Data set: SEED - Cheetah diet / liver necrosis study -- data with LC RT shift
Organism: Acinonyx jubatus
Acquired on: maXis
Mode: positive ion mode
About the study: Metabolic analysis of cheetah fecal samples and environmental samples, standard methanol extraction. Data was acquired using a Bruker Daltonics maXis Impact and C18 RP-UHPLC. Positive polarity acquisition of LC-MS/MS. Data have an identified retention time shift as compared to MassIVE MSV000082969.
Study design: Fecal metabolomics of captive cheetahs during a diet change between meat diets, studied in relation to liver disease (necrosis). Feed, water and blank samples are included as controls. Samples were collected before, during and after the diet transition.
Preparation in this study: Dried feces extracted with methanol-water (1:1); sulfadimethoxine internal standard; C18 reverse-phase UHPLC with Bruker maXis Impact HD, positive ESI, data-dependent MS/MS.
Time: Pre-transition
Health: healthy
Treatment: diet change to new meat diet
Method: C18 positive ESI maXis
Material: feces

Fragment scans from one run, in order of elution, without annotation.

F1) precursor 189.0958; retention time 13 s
peak_mz	rel_int (%)
68.983	73
69.984	11
84.960	83
86.993	100
87.994	13
88.991	18
96.989	20
99.030	23
101.024	13
105.004	67
107.001	11
117.040	20
119.038	9
123.014	16
129.040	10
135.052	13
145.035	22
147.049	10

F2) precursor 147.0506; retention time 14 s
peak_mz	rel_int (%)
67.055	5
68.982	35
69.985	13
70.984	7
84.082	100
84.961	58
86.959	5
86.992	17
87.993	10
88.954	5
96.986	5
105.006	15
123.011	7
128.021	5

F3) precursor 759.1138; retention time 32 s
peak_mz	rel_int (%)
121.065	31
138.091	10
176.064	3
540.013	3
622.029	100
623.036	18
624.036	3
644.008	6

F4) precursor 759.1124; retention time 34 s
peak_mz	rel_int (%)
121.065	46
122.069	2
138.091	11
540.003	8
622.029	100
623.030	17
624.035	4

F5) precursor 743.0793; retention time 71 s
peak_mz	rel_int (%)
122.057	22
643.931	4
644.009	100
645.015	19
646.010	5

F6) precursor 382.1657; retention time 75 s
peak_mz	rel_int (%)
84.961	8
138.025	5
156.033	11
174.044	11
184.028	99
185.031	7
186.028	2
192.057	3
202.039	100
203.043	6
204.036	3
220.050	27
283.097	21
301.108	5

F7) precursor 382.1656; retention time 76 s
peak_mz	rel_int (%)
84.960	6
138.023	6
156.034	10
174.045	6
184.028	100
185.032	6
192.055	4
202.039	92
203.043	6
220.050	29
255.105	3
283.097	18
301.105	5

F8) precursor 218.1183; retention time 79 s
peak_mz	rel_int (%)
82.066	5
84.960	6
100.076	4
119.049	8
122.058	100
128.055	13
137.060	56
138.022	12
146.066	21
147.068	3
156.033	29
157.037	3
170.039	3
172.006	8
174.044	21
178.092	3
185.984	8
192.053	9

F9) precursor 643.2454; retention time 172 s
peak_mz	rel_int (%)
330.112	8
330.612	5
643.244	100

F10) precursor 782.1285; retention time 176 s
peak_mz	rel_int (%)
143.071	2
144.081	100
145.084	9
161.106	17
162.110	2
622.029	20
623.039	4

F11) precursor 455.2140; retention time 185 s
peak_mz	rel_int (%)
70.066	2
116.071	14
122.060	3
161.071	3
166.051	2
167.078	2
195.077	77
196.079	8
213.090	2
223.072	100
224.077	9
232.144	5
294.145	11
295.147	2
322.142	7
323.143	2

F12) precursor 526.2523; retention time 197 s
peak_mz	rel_int (%)
84.080	9
116.070	18
129.102	8
225.158	6
232.144	6
237.090	18
238.096	6
266.115	44
284.124	7
294.108	100
295.110	18
299.143	6
365.185	47
366.187	9
393.172	9

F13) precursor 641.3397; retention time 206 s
peak_mz	rel_int (%)
72.081	7
127.086	11
136.077	8
157.097	6
162.056	8
197.128	9
206.119	24
216.102	7
217.155	18
233.129	8
234.113	21
235.144	31
236.150	6
244.097	18
256.165	8
261.124	100
262.128	11
360.192	13

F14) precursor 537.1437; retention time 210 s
peak_mz	rel_int (%)
205.018	74
206.021	9
223.028	100
224.033	7
227.024	2
241.038	71
242.043	4
259.048	14
371.080	52
372.084	11
389.089	6

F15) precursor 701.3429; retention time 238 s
peak_mz	rel_int (%)
86.097	17
104.053	19
146.064	9
159.060	19
189.070	8
220.135	45
225.162	15
245.187	27
247.146	12
248.129	27
267.117	43
268.120	9
271.168	9
275.143	11
276.065	12
293.095	100
294.099	26
406.179	17

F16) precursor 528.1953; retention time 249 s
peak_mz	rel_int (%)
147.115	3
214.957	5
232.966	6
272.177	3
353.179	4
371.190	4
425.222	4
427.152	13
433.145	4
469.155	4
487.168	63
488.172	9
489.167	5
505.178	100
506.181	27
507.174	10
508.180	4
523.190	6

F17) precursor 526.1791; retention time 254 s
peak_mz	rel_int (%)
196.943	2
214.949	2
351.167	2
369.175	5
387.185	10
388.189	3
405.195	10
423.207	5
443.142	2
467.148	3
485.152	54
486.156	17
487.152	6
503.162	100
504.164	28
505.166	10
521.171	4

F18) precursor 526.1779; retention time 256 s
peak_mz	rel_int (%)
149.098	3
214.956	3
345.172	4
369.179	6
387.186	10
391.160	3
405.195	9
406.201	3
423.196	3
467.143	7
485.153	73
486.149	15
487.151	5
503.165	100
504.167	15
505.156	7
507.165	5
521.175	10

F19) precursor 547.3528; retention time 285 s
peak_mz	rel_int (%)
142.939	4
148.000	5
160.077	4
351.130	4
361.195	4
405.039	4
461.229	5
469.159	6
485.154	4
487.170	10
529.336	8
545.349	5
547.354	100

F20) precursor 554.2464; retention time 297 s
peak_mz	rel_int (%)
413.263	2
500.208	2
518.221	5
519.227	1
536.240	16
537.244	3
551.353	3
552.359	1
554.245	100

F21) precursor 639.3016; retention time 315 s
peak_mz	rel_int (%)
257.129	8
301.156	86
302.156	16
303.141	13
328.144	21
329.146	26
330.152	15
371.165	17
372.166	8
401.172	25
413.166	18
429.167	100
430.172	33
431.182	89
432.189	13
516.232	52
517.236	14
639.300	25

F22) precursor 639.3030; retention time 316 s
peak_mz	rel_int (%)
206.084	10
209.129	9
301.155	84
302.159	19
303.136	10
328.137	11
329.150	23
371.161	15
401.169	11
411.155	8
413.175	22
429.167	100
430.168	22
431.179	72
432.185	12
516.233	40
517.234	12
639.303	33

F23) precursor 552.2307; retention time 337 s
peak_mz	rel_int (%)
161.132	6
201.164	7
251.095	6
395.226	61
396.230	19
397.233	5
413.237	94
414.237	15
431.247	33
432.255	6
449.257	5
493.193	100
494.195	26
495.198	8
511.204	80
512.208	26
529.214	27
530.216	12

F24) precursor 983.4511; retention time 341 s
peak_mz	rel_int (%)
142.939	6
357.278	14
358.285	6
397.271	70
398.275	25
511.202	21
517.223	31
529.214	60
530.230	9
535.228	6
547.224	19
787.527	14
788.522	7
789.533	8
885.487	100
886.489	61
887.486	32
909.518	7

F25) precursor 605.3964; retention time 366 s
peak_mz	rel_int (%)
325.254	22
353.249	8
371.259	18
372.263	7
408.242	81
408.744	46
409.247	23
417.248	34
417.750	19
418.251	8
426.253	100
426.755	58
427.216	27
427.256	20
428.220	6
445.227	36
446.230	10
463.237	7

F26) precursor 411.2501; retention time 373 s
peak_mz	rel_int (%)
139.007	6
147.117	6
224.156	5
411.248	100

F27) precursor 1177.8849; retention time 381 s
peak_mz	rel_int (%)
339.269	6
357.280	100
358.283	25
359.286	3
373.273	3
375.290	17
376.294	4
767.583	2
785.592	11
786.596	6

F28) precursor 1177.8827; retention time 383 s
peak_mz	rel_int (%)
339.268	6
340.273	2
355.264	8
356.267	3
357.280	100
358.283	28
359.285	5
373.275	11
374.277	4
375.290	16
376.295	4
783.574	4
784.578	3
785.589	7
786.595	3

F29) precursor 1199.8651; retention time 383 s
peak_mz	rel_int (%)
413.267	100
414.271	33
415.282	37
416.285	11
417.290	2
433.292	5
807.571	6

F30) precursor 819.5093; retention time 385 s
peak_mz	rel_int (%)
413.264	3
429.232	67
430.242	21
447.244	100
448.243	28
449.250	5
465.254	23
466.260	5
624.367	4
624.878	3
625.375	3
801.490	3
819.509	87
